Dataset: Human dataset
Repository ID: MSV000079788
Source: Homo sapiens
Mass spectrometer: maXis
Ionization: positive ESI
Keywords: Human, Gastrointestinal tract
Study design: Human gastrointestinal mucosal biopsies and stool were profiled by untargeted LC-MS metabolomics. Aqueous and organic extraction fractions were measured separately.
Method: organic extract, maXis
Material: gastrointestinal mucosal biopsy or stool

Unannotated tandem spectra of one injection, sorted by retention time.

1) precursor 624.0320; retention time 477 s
<mz_values>393.9692 413.9760 455.9865 475.9919 477.9889 540.0043 558.0145 622.0288 624.0314</mz_values>
<intensity_values>36 28 37 34 60 123 30 999 24</intensity_values>

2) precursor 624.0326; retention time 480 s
<mz_values>393.9687 413.9778 415.9730 455.9859 475.9934 477.9887 540.0053 558.0151 622.0283 624.0338</mz_values>
<intensity_values>34 22 30 22 30 46 114 45 999 27</intensity_values>

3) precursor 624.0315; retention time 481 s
<mz_values>289.9431 331.9571 393.9694 413.9763 415.9711 455.9857 475.9935 477.9888 540.0049 558.0140 622.0288 624.0322</mz_values>
<intensity_values>21 22 25 20 32 46 37 57 146 39 999 23</intensity_values>

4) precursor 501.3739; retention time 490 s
<mz_values>112.0539 117.0704 166.0358 170.9954 175.0165 184.0766 184.8927 203.0370 215.9186 229.0729 253.9763 266.0624 277.0086 284.9921 300.0377 306.8941 313.2751 331.1278 338.2151 347.1530 357.2285 359.6861 362.2126 373.2551 421.1613 427.2738 434.1880 443.3523 458.0458 463.2506 495.3141 498.2780 499.2415 499.2726 499.3569 501.3748</mz_values>
<intensity_values>99 62 83 65 86 57 70 57 62 57 58 93 58 71 87 66 57 80 64 65 82 74 57 60 60 62 87 65 77 62 65 70 60 61 58 999</intensity_values>

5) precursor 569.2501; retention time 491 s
<mz_values>134.1064 152.0685 184.0724 211.1127 225.1249 245.0778 253.1224 281.1868 282.2022 283.1961 294.2133 309.1833 337.2575 352.1859 356.9920 365.2460 366.2489 366.3175 371.0771 382.1403 384.1860 387.7406 408.3014 410.2074 416.2764 421.3054 422.3085 423.3192 438.2017 439.2063 446.6861 466.2727 494.3238 510.2632 550.3206 569.2516</mz_values>
<intensity_values>102 102 210 120 237 115 128 125 146 109 106 322 205 101 115 999 203 119 114 127 185 107 203 158 109 188 158 162 208 125 119 130 102 102 112 281</intensity_values>

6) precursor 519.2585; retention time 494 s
<mz_values>125.0011 147.1214 162.9259 179.1065 187.1481 227.0647 231.1445 235.1661 240.0686 251.0425 251.1356 259.0058 298.1572 307.1090 307.6642 327.1682 334.2786 349.9400 351.2464 352.6824 363.1697 382.1868 390.0572 390.3321 403.3356 419.2292 420.2277 461.2378 464.4279 474.3805 479.3463 480.3304 516.2796 516.3677 517.3557 519.2596</mz_values>
<intensity_values>51 50 58 61 61 57 64 56 57 210 91 48 53 125 48 49 49 50 48 54 140 62 54 58 58 76 48 55 57 58 52 54 49 74 55 999</intensity_values>

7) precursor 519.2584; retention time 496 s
<mz_values>115.0745 123.1148 124.9989 133.0610 153.0973 157.0378 184.0743 251.0459 252.0496 258.0406 307.0055 307.1135 308.1140 321.2375 341.2303 343.8719 348.3316 363.1716 364.1765 375.9673 379.1229 385.2199 425.2381 442.4068 443.2618 443.3454 460.2605 477.2985 478.3383 501.3977 502.3284 503.4116 506.2298 516.3637 517.3242 519.2571</mz_values>
<intensity_values>78 81 101 93 101 125 328 367 84 84 86 232 151 86 104 91 89 93 96 80 89 84 91 96 89 86 154 84 97 96 81 101 91 89 80 999</intensity_values>

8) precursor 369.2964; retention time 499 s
<mz_values>93.0689 115.9589 116.9714 118.9837 129.9676 131.9626 144.9902 147.1173 153.0382 161.0965 167.0441 172.9974 182.9110 185.0113 187.0120 189.0063 201.0055 203.0171 205.0557 207.0245 238.0921 255.1556 258.0979 268.8611 271.9468 271.9864 275.9111 295.0796 317.1994 326.2122 328.2294 341.2339 352.3572 367.2461 367.3870 369.2974</mz_values>
<intensity_values>66 49 138 52 48 63 48 47 71 72 45 51 60 47 76 68 46 54 67 59 51 59 47 52 65 56 50 59 57 45 49 46 51 47 47 999</intensity_values>

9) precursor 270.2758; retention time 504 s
<mz_values>53.0266 102.0902 103.0602 114.9814 115.9597 121.9888 128.1010 130.1212 132.9906 135.0778 140.1163 144.1340 145.1058 157.8915 158.9899 170.1236 179.0981 180.0650 180.0837 186.1843 187.1620 189.0404 190.0987 203.1376 205.1501 217.1532 223.8176 240.9164 243.1677 244.1761 245.0995 252.2665 254.2390 255.0034 266.2244 270.2750</mz_values>
<intensity_values>31 156 41 33 66 36 42 41 33 41 41 40 35 32 35 30 35 40 30 40 32 31 35 51 40 32 41 33 33 30 31 29 32 32 38 999</intensity_values>

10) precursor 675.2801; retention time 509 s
<mz_values>114.1084 125.0122 139.0401 162.9030 171.8204 184.0741 217.1624 232.0761 264.2852 279.2761 286.0972 289.1075 321.2112 323.0250 357.0444 374.2042 378.0825 390.3123 391.4402 400.3788 401.1030 409.1740 409.2306 410.1787 433.7738 449.8465 471.1267 500.0056 505.3893 534.3384 553.8907 611.1863 621.1136 655.3066 657.2994 675.2814</mz_values>
<intensity_values>24 27 29 24 23 493 31 26 24 26 25 27 24 25 27 24 24 29 24 37 26 84 28 29 26 26 39 26 27 32 35 29 26 29 29 999</intensity_values>

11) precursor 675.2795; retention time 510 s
<mz_values>95.0875 104.1094 112.0529 136.0469 155.0836 184.0735 223.9513 230.0155 239.0441 239.1363 254.1878 269.9968 299.0746 305.2552 329.1486 371.2033 379.1578 407.1594 409.1760 410.1813 411.1859 447.2869 471.1254 471.1575 472.1278 476.2135 506.3596 507.3698 561.0245 603.2614 603.6224 606.3848 609.8946 611.7025 655.3146 675.2795</mz_values>
<intensity_values>19 17 16 19 20 176 17 16 15 17 16 19 17 18 18 16 15 20 59 29 18 15 27 24 16 16 16 15 17 20 19 17 16 15 27 999</intensity_values>

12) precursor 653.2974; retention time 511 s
<mz_values>75.0197 105.0730 180.0646 181.0276 184.0717 213.0540 227.0450 229.0623 231.0709 283.1057 284.1035 304.1284 313.1216 329.1234 337.1540 337.2033 337.3107 338.3145 349.6685 367.1671 367.2086 368.8670 369.1795 370.1892 393.0859 413.2724 415.2629 503.3359 541.1778 542.1868 597.2330 597.3388 598.2413 599.3518 650.4426 653.2997</mz_values>
<intensity_values>96 110 97 589 239 97 243 193 108 486 96 94 230 96 110 100 108 211 108 413 109 103 999 139 116 96 97 110 150 116 710 108 361 122 100 765</intensity_values>

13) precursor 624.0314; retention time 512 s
<mz_values>331.9537 393.9710 415.9699 455.9861 475.9924 477.9878 540.0051 541.0063 558.0162 622.0286 624.0322</mz_values>
<intensity_values>22 31 22 27 30 56 132 24 51 999 33</intensity_values>

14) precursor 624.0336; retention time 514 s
<mz_values>331.9545 393.9692 413.9768 455.9866 475.9926 477.9887 540.0053 541.0071 558.0149 622.0288 624.0311</mz_values>
<intensity_values>31 33 27 37 35 56 132 27 65 999 27</intensity_values>

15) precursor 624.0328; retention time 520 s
<mz_values>393.9708 413.9778 455.9853 475.9920 477.9896 540.0054 541.0065 558.0166 622.0291 624.0317</mz_values>
<intensity_values>30 21 30 43 48 118 24 49 999 22</intensity_values>

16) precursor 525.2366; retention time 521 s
<mz_values>133.0999 163.0096 163.1086 164.9288 181.0555 184.0748 233.0674 248.8888 255.2701 257.9735 288.1653 296.0982 307.0786 318.9828 319.1910 322.7964 336.1711 337.2033 362.1709 369.9291 391.1643 392.1747 409.1689 410.1184 411.2463 422.2757 433.3310 445.2335 446.7489 463.4431 478.3321 487.6990 506.3586 507.3441 523.3312 525.2349</mz_values>
<intensity_values>43 34 45 33 33 124 43 38 33 45 43 39 37 33 35 33 36 56 41 39 97 63 34 37 33 39 35 33 34 43 35 35 52 35 40 999</intensity_values>

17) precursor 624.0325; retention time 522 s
<mz_values>393.9690 413.9758 415.9724 455.9866 475.9920 477.9883 540.0054 541.0083 558.0134 622.0292 624.0325</mz_values>
<intensity_values>36 24 22 39 33 58 116 21 49 999 28</intensity_values>

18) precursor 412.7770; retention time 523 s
<mz_values>86.0978 98.9838 104.1074 105.0302 109.1045 110.9758 125.0022 140.9910 141.9593 155.1083 163.1467 167.1674 181.0246 184.0681 185.0735 193.1700 216.9830 255.1684 257.1504 263.2328 291.8550 311.2973 319.1939 320.1975 320.3154 321.2095 337.2030 338.2133 339.2146 340.2323 344.2110 355.2204 356.1022 356.8228 376.3159 410.3719</mz_values>
<intensity_values>120 124 100 109 100 115 221 104 126 120 104 122 193 106 175 104 104 100 131 100 106 113 449 241 118 241 999 483 253 124 104 108 129 102 372 104</intensity_values>

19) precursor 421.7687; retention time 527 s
<mz_values>109.1007 124.9993 130.9992 136.9968 140.9955 144.0011 145.0158 149.1297 153.0210 157.0189 158.9962 163.0128 166.9774 170.9965 174.9907 176.9944 179.0312 181.0246 181.0529 184.0742 184.9856 185.0098 189.0049 195.0508 197.0656 199.0083 200.9965 209.0877 229.0332 239.0542 242.0065 258.0119 334.1698 335.2497 339.2236 381.2000</mz_values>
<intensity_values>426 489 265 260 245 215 236 286 283 286 340 999 313 701 430 215 370 447 325 883 265 322 549 212 224 298 230 265 245 277 274 253 552 236 257 450</intensity_values>

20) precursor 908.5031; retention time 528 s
<mz_values>104.1097 146.9885 184.0732 204.0829 248.1430 264.2383 264.2714 283.0205 285.9997 290.9897 305.9794 306.9841 307.9924 324.0475 343.7500 359.1885 404.9059 419.1647 421.0429 430.2083 458.2584 469.8328 471.2424 506.3580 533.2546 565.4069 577.5287 603.5353 605.5515 605.6458 624.2187 649.5354 682.8613 755.8019 782.5717 908.5023</mz_values>
<intensity_values>101 74 189 92 70 71 164 252 74 98 999 223 116 102 92 74 94 74 75 71 83 76 84 123 74 75 70 97 76 79 74 84 75 80 70 247</intensity_values>

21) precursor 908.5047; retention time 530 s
<mz_values>73.9441 133.0999 184.0750 196.1179 204.0891 204.9049 242.9134 264.2729 265.2911 283.0188 286.9833 289.9800 303.9861 305.9803 306.9823 308.9798 337.2722 341.1311 341.3050 415.4531 419.0506 469.2594 502.3529 511.2915 530.0643 603.5266 630.2722 639.4916 646.3020 699.9943 712.4397 750.5155 840.9350 857.2981 906.5087 908.5004</mz_values>
<intensity_values>100 81 156 96 132 83 80 81 77 254 84 127 114 999 250 100 120 77 120 88 77 96 85 77 79 85 140 119 85 79 84 84 80 83 130 417</intensity_values>

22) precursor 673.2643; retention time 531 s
<mz_values>102.0950 161.0965 168.0011 168.0630 177.0868 179.1082 184.0726 184.0958 195.0726 209.0572 212.0570 212.9233 225.1307 252.1229 264.0363 301.2199 322.2247 334.8892 337.2031 381.4175 391.1609 414.9832 418.7332 422.9497 506.3772 568.6301 600.0086 616.4456 625.4507 630.7862 634.2707 638.4728 648.8260 657.7374 670.3381 673.2624</mz_values>
<intensity_values>76 70 69 64 56 95 104 61 70 59 63 56 59 69 71 59 57 57 72 68 76 58 69 74 64 64 65 58 57 63 66 80 77 59 57 999</intensity_values>

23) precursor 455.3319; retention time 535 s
<mz_values>125.1011 130.9825 135.1164 153.9321 158.9617 163.1091 172.0080 174.9113 184.0763 185.0140 189.0290 217.0415 220.0388 222.0514 222.1847 229.1029 230.0004 235.0074 245.0464 271.1214 275.2578 279.0003 306.2083 324.9211 337.2068 349.1816 357.1945 363.0868 394.7467 395.3235 411.2865 415.2709 438.8267 453.3398 453.4202 455.3310</mz_values>
<intensity_values>55 55 54 50 49 71 49 73 179 48 61 55 50 48 67 77 51 68 77 50 51 65 51 64 68 73 53 53 49 63 65 57 50 59 57 999</intensity_values>

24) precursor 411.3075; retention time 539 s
<mz_values>107.9445 124.0872 125.0027 135.1206 142.0257 155.0143 158.9668 163.0149 163.1289 170.9902 175.0823 187.0094 191.0019 204.0608 215.8894 226.1370 245.1026 259.1370 270.9020 301.1391 319.1106 319.1930 320.1981 321.2096 322.2110 337.2032 338.2097 339.2194 340.2146 341.1680 341.2414 355.2094 359.2484 370.8319 388.0380 411.3043</mz_values>
<intensity_values>104 101 137 112 115 124 122 290 101 108 103 113 117 106 106 112 119 112 108 115 126 477 166 216 128 803 205 203 119 117 160 247 277 121 103 999</intensity_values>

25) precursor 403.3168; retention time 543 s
<mz_values>115.9675 120.9956 131.9786 133.0999 133.9566 138.0130 139.0073 146.9812 151.0089 155.9933 159.9657 163.0375 165.0334 167.1520 172.1435 173.0026 175.0112 175.1085 179.0054 198.9969 203.0341 219.2228 220.0742 221.0100 225.9546 233.1523 247.9325 271.0297 295.1971 317.1428 319.1589 332.9314 349.1445 360.1912 383.3727 403.3159</mz_values>
<intensity_values>85 82 76 80 80 72 72 75 91 86 87 89 81 73 96 77 93 219 73 76 75 89 77 102 75 85 80 90 86 73 87 81 75 73 84 999</intensity_values>

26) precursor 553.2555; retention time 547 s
<mz_values>119.0855 133.0861 163.0120 167.0414 168.1454 172.9947 175.1452 194.0439 197.0403 199.0011 202.1258 219.9385 224.0998 224.9904 227.0667 250.1068 275.1517 280.1236 281.9731 283.8186 319.2077 321.3157 331.2105 333.2070 419.1839 420.1880 421.2507 441.2282 445.2625 453.2253 502.3370 506.3613 513.9557 526.7742 543.0808 553.2542</mz_values>
<intensity_values>66 30 30 32 28 28 28 28 27 37 31 31 30 28 39 30 27 28 30 40 30 30 28 30 100 55 28 29 29 32 29 30 30 34 41 999</intensity_values>

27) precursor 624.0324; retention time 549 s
<mz_values>331.9531 393.9692 415.9704 455.9857 475.9908 477.9896 540.0041 541.0026 558.0150 622.0289 624.0338</mz_values>
<intensity_values>28 44 25 34 34 57 164 23 46 999 30</intensity_values>

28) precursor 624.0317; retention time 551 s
<mz_values>331.9538 351.9561 393.9692 413.9773 415.9719 455.9858 475.9917 477.9880 540.0063 541.0076 558.0142 622.0294 624.0352</mz_values>
<intensity_values>22 23 41 29 28 29 36 63 167 23 51 999 28</intensity_values>

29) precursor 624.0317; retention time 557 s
<mz_values>331.9523 393.9698 413.9749 415.9728 455.9895 475.9910 477.9891 540.0044 558.0145 622.0288 624.0330</mz_values>
<intensity_values>22 37 24 22 34 26 56 125 44 999 33</intensity_values>

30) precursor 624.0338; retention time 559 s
<mz_values>331.9528 393.9704 413.9755 415.9721 455.9879 475.9939 477.9875 540.0055 558.0158 622.0286 624.0309</mz_values>
<intensity_values>20 27 24 22 29 34 56 130 41 999 22</intensity_values>

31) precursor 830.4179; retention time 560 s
<mz_values>146.9814 161.0923 163.1467 184.0739 211.0681 217.1591 235.1844 249.0990 253.1354 264.2711 276.0897 341.1864 363.1249 419.3393 478.3415 525.4571 565.2842 592.2559 609.3009 629.5251 638.2825 644.0254 647.5963 647.7233 649.5182 650.5322 650.6363 726.3447 747.0109 772.7715 773.5062 776.6167 812.4095 813.4236 814.4074 830.4155</mz_values>
<intensity_values>89 86 91 599 92 202 120 100 88 97 92 94 86 92 85 88 99 99 135 86 86 85 111 86 129 94 86 100 136 105 103 92 170 123 86 999</intensity_values>

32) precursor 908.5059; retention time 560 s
<mz_values>102.0951 112.8507 146.9825 153.1244 174.0292 184.0732 234.1339 239.0748 264.2645 268.2099 283.0200 292.1635 295.9786 303.9828 305.9799 306.0242 306.9829 307.9804 338.1677 366.9569 502.3266 504.4694 506.3575 527.1963 553.2642 566.1873 596.8046 603.5311 603.5719 603.6500 624.5021 629.5608 674.1525 792.5237 810.5735 908.5074</mz_values>
<intensity_values>65 67 90 70 63 60 76 59 57 70 145 63 73 145 999 167 127 98 59 67 64 61 62 58 77 61 69 131 59 70 98 61 66 60 71 271</intensity_values>

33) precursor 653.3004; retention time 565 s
<mz_values>107.0813 147.0825 149.0983 164.1145 175.0139 175.1480 177.1292 190.0197 204.9505 205.1574 217.0006 240.0839 255.0399 255.0922 274.0949 312.3152 337.0224 353.0197 354.0197 355.0190 366.0587 370.2350 393.0830 409.0771 416.1643 425.2464 429.0511 429.2647 472.1404 492.2353 541.1740 542.1817 566.3526 597.2360 598.2372 653.3030</mz_values>
<intensity_values>72 68 112 110 75 73 73 75 89 127 78 87 111 79 71 72 72 429 114 80 79 82 96 234 75 73 70 75 75 70 544 113 89 999 473 301</intensity_values>

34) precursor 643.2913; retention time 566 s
<mz_values>93.0689 115.9640 138.9277 156.9924 165.1689 166.0283 167.0313 172.9400 174.0003 184.0733 189.1904 195.9198 213.9301 213.9631 231.9420 236.9427 257.0198 269.1254 293.2796 300.2900 302.1454 312.0764 341.1863 361.0634 370.3574 423.9480 425.2780 425.3407 440.2896 440.6985 451.1797 506.7264 581.2321 614.3699 641.3091 643.2918</mz_values>
<intensity_values>62 131 81 87 77 70 64 71 60 142 77 173 243 63 91 156 59 70 59 63 67 67 59 64 62 61 61 68 72 65 65 61 65 59 104 999</intensity_values>

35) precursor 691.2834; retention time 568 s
<mz_values>125.0318 137.0892 140.0656 161.0879 167.0351 168.0179 172.0118 184.0655 227.0408 249.1678 271.1536 309.2196 328.2277 330.2186 331.8315 337.1886 360.3170 367.2740 371.9821 403.2560 405.9749 410.3521 424.2304 433.8564 520.2371 522.3834 531.3995 601.0524 601.3839 602.7690 614.2378 620.8668 658.6150 673.4865 689.4525 691.2851</mz_values>
<intensity_values>69 86 67 70 76 82 67 356 77 94 70 77 79 76 66 72 76 73 79 84 70 77 67 72 69 77 80 86 72 66 67 101 76 73 83 999</intensity_values>

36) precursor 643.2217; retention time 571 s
<mz_values>95.9514 115.9522 121.0175 133.9583 156.9716 156.9984 172.1823 175.0922 181.0948 193.8985 195.9014 213.9093 215.1044 219.0050 226.9921 236.9209 237.0861 254.9313 264.2372 338.1602 366.0799 375.1297 391.1187 397.1982 416.7950 423.2066 436.2224 464.9774 524.1843 525.1586 557.1241 567.3040 607.0632 621.2489 623.2491 643.2211</mz_values>
<intensity_values>13 28 16 23 23 15 12 16 15 12 25 36 13 18 12 21 13 26 14 12 16 15 23 13 12 13 13 19 15 12 13 12 12 12 34 999</intensity_values>

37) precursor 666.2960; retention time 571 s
<mz_values>130.9525 135.9556 137.1123 140.0511 161.0767 161.1170 184.0503 187.1278 203.1566 211.0021 227.0220 259.2113 271.9306 277.0116 300.2540 315.0977 327.1794 346.2012 381.6947 418.5092 433.1071 477.9245 491.1507 498.9742 506.3494 506.8818 565.1813 598.3238 621.2414 621.7549 621.9594 622.2453 622.9655 623.2556 644.2026 663.4290</mz_values>
<intensity_values>85 89 92 85 97 103 197 89 98 89 100 92 85 118 98 107 85 87 110 118 241 93 103 113 97 102 195 116 999 100 249 707 90 131 87 95</intensity_values>

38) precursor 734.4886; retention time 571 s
<mz_values>64.8972 104.0981 114.0791 118.0716 124.9884 129.0398 139.9947 150.1925 172.0155 180.9397 184.0533 185.0607 186.0610 196.0800 200.9782 214.9354 229.0721 334.1370 337.1353 339.1236 368.2814 368.9836 384.1023 461.1792 480.2869 502.2701 506.3034 507.3098 522.8926 544.1928 545.5915 615.1165 621.2408 622.2471 732.5143 734.4963</mz_values>
<intensity_values>34 34 39 32 132 33 37 34 38 30 999 133 35 34 41 37 30 31 58 43 38 34 30 35 30 72 52 61 45 35 32 31 142 36 46 107</intensity_values>

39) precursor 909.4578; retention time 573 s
<mz_values>104.1014 139.1069 146.9715 184.0620 185.0625 204.0697 225.9890 246.0754 263.0688 267.2441 269.0180 283.0063 284.9885 285.9893 303.9698 305.9617 306.9644 307.0255 307.9587 318.2365 322.9735 323.2094 339.2668 366.3564 389.2021 477.8609 496.1519 502.2992 507.3496 508.0617 629.5098 631.5229 639.4316 708.8844 806.6512 909.4542</mz_values>
<intensity_values>139 59 153 146 58 77 67 57 63 64 58 261 60 57 101 999 178 59 72 62 65 68 56 63 72 68 57 89 59 58 95 59 78 59 57 119</intensity_values>

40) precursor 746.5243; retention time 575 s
<mz_values>95.0796 97.0969 104.1073 107.0791 109.0987 125.0867 135.1083 137.1266 153.1202 184.0624 185.0658 209.1198 229.1316 247.2221 264.7126 265.2363 267.2464 274.9318 277.0286 294.0526 308.2734 310.2864 336.9352 339.2722 341.2789 342.2923 373.1025 389.7947 392.1057 482.2250 577.4863 603.4999 605.5135 606.5146 607.5181 608.5220</mz_values>
<intensity_values>81 31 33 32 50 36 53 34 42 440 55 31 33 52 36 120 51 41 34 32 74 52 33 132 52 48 30 31 35 31 43 69 999 470 129 59</intensity_values>
